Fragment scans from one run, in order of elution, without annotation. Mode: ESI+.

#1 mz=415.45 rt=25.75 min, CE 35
| 198.85 | 11 |
| 255.23 | 12 |
| 283.68 | 16 |
| 378.38 | 21 |
| 383.95 | 14 |
| 396.22 | 100 |
| 397.31 | 16 |
| 399.92 | 18 |
| 403.98 | 28 |
| 406.77 | 59 |

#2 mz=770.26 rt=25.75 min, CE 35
| 307.09 | 10 |
| 325.13 | 46 |
| 337.15 | 18 |
| 415.17 | 10 |
| 492.14 | 65 |
| 522.06 | 46 |
| 536.97 | 14 |
| 572.03 | 10 |
| 740.06 | 100 |
| 754.42 | 7 |

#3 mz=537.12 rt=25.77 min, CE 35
| 347.11 | 10 |
| 361.10 | 100 |

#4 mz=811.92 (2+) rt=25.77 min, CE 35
| 666.92 | 12 |
| 680.14 | 23 |
| 680.91 | 38 |
| 723.56 | 11 |
| 737.14 | 100 |
| 737.95 | 19 |
| 788.98 | 19 |
| 794.49 | 8 |
| 1165.49 | 9 |
| 1166.50 | 13 |

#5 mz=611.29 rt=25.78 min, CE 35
| 195.17 | 13 |
| 196.18 | 12 |
| 397.20 | 28 |
| 398.23 | 73 |
| 399.21 | 69 |
| 438.12 | 13 |
| 448.21 | 20 |
| 449.20 | 59 |
| 450.16 | 100 |
| 579.37 | 32 |

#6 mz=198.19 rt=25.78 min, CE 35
| 69.33 | 42 |
| 81.28 | 40 |
| 83.32 | 87 |
| 93.21 | 47 |
| 95.21 | 51 |
| 97.13 | 100 |
| 100.30 | 33 |
| 107.25 | 51 |
| 111.31 | 34 |
| 121.26 | 52 |

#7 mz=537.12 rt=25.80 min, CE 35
| 347.15 | 20 |
| 361.10 | 100 |

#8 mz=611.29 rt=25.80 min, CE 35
| 195.13 | 11 |
| 366.20 | 12 |
| 397.21 | 30 |
| 398.21 | 54 |
| 399.23 | 84 |
| 438.17 | 13 |
| 448.16 | 18 |
| 449.23 | 65 |
| 450.29 | 100 |
| 579.34 | 46 |

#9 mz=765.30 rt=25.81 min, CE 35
| 550.18 | 21 |
| 576.14 | 42 |
| 594.13 | 7 |
| 608.07 | 67 |
| 697.10 | 7 |
| 705.20 | 11 |
| 715.04 | 13 |
| 729.18 | 16 |
| 733.18 | 100 |
| 747.12 | 10 |

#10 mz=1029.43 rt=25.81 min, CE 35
| 989.95 | 28 |
| 992.89 | 100 |
| 996.06 | 89 |
| 1001.63 | 55 |
| 1005.16 | 91 |
| 1007.94 | 29 |
| 1009.11 | 28 |
| 1010.04 | 28 |
| 1010.75 | 53 |
| 1012.76 | 78 |

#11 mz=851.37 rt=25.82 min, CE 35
| 427.22 | 4 |
| 527.31 | 11 |
| 528.29 | 23 |
| 675.31 | 9 |
| 703.44 | 22 |
| 704.22 | 100 |
| 776.41 | 8 |
| 815.34 | 5 |
| 833.14 | 15 |

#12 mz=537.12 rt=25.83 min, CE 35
| 347.08 | 25 |
| 361.13 | 100 |

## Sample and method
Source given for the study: Spinacia oleracea
Mass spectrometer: LTQ-FT (Thermo Fisher Scientific)
Sample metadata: organism: Spinacia oleracea; tissue: leaf; cultivar: Kanaji
Title: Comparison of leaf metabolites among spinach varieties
